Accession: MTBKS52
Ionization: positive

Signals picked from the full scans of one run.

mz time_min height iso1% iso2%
616.586 15.58 3.3e1 - -
581.590 15.58 3.0e1 - -
621.624 15.58 2.5e1 - -
586.536 15.58 2.4e1 - -
688.666 15.58 2.0e1 - -
117.962 15.58 1.5e1 - -
112.972 15.58 1.1e1 - -
524.520 15.59 5.6e1 - -
574.531 15.59 3.3e1 - -
647.626 15.59 2.2e1 - -
154.968 15.59 1.9e1 - -
535.510 15.59 1.9e1 - -
716.214 15.59 1.8e1 - -
509.477 15.59 1.4e1 - -
704.706 15.59 1.3e1 - -
698.661 15.59 1.2e1 - -
540.549 15.60 4.8e1 - -
136.027 15.60 1.5e1 - -
140.996 15.61 5.6e1 - -
576.554 15.61 5.1e1 - -
602.573 15.61 3.4e1 - -
284.918 15.61 3.0e1 - -
591.563 15.61 2.5e1 - -
577.566 15.61 1.8e1 - -
492.470 15.61 1.7e1 - -
468.457 15.61 1.4e1 - -
299.907 15.61 1.3e1 - -
554.574 15.62 5.3e1 - -
608.618 15.62 4.5e1 - -
508.497 15.62 3.3e1 - -
511.511 15.62 2.7e1 - -
563.541 15.62 2.5e1 - -
100.958 15.62 1.5e1 - -
382.941 15.62 1.0e1 - -
620.613 15.63 4.3e1 - -
453.794 15.63 3.1e1 - -
164.000 15.63 2.8e1 - -
631.608 15.63 1.5e1 - -
469.474 15.63 9.1e0 - -
157.089 15.63 9.1e0 - -
560.524 15.64 3.3e1 - -
600.566 15.64 2.6e1 - -
621.634 15.64 2.3e1 - -
514.534 15.64 1.6e1 - -
243.892 15.64 5.1e1 - -
608.609 15.64 4.4e1 - -
522.503 15.64 4.3e1 42 -
154.997 15.64 2.7e1 - -
506.484 15.64 2.5e1 - -
611.628 15.64 2.3e1 - -
678.695 15.64 2.0e1 - -
413.290 15.64 1.6e1 - -
496.486 15.65 3.1e1 - -
525.523 15.65 2.8e1 - -
619.597 15.65 2.3e1 - -
244.888 15.65 1.7e1 - -
645.612 15.65 1.7e1 - -
717.706 15.65 1.5e1 - -
550.532 15.66 6.2e1 - -
604.580 15.66 4.7e1 - -
510.513 15.66 3.4e1 - -
615.582 15.66 2.0e1 - -
678.675 15.66 1.7e1 - -
384.356 15.67 6.2e1 - -
590.574 15.67 5.2e1 - -
142.996 15.67 2.8e1 - -
482.472 15.67 2.5e1 - -
577.553 15.67 2.5e1 - -
137.966 15.67 1.6e1 - -
466.445 15.67 1.4e1 - -
559.513 15.67 1.3e1 - -
552.545 15.68 6.1e1 - -
538.535 15.68 6.0e1 - -
526.544 15.68 3.7e1 - -
508.491 15.68 3.6e1 - -
614.573 15.68 3.0e1 - -
660.640 15.68 2.8e1 - -
630.599 15.68 2.6e1 - -
605.595 15.68 2.1e1 - -
617.596 15.68 1.7e1 - -
728.724 15.68 1.1e1 - -
170.096 15.68 9.1e0 - -
284.919 15.69 3.3e1 - -
555.568 15.69 2.9e1 - -
109.523 15.69 1.5e1 - -
246.879 15.69 1.4e1 - -
726.695 15.69 8.1e0 - -
592.588 15.69 6.2e1 - -
536.529 15.69 5.5e1 - -
554.559 15.69 5.0e1 - -
715.198 15.69 2.8e1 - -
242.889 15.69 1.3e1 - -
303.891 15.69 9.1e0 - -
568.581 15.70 5.7e1 - -
606.605 15.70 5.0e1 - -
632.615 15.70 3.7e1 - -
258.895 15.70 1.7e1 - -
101.970 15.70 1.0e1 - -
136.067 15.70 9.1e0 - -
574.544 15.71 3.8e1 - -
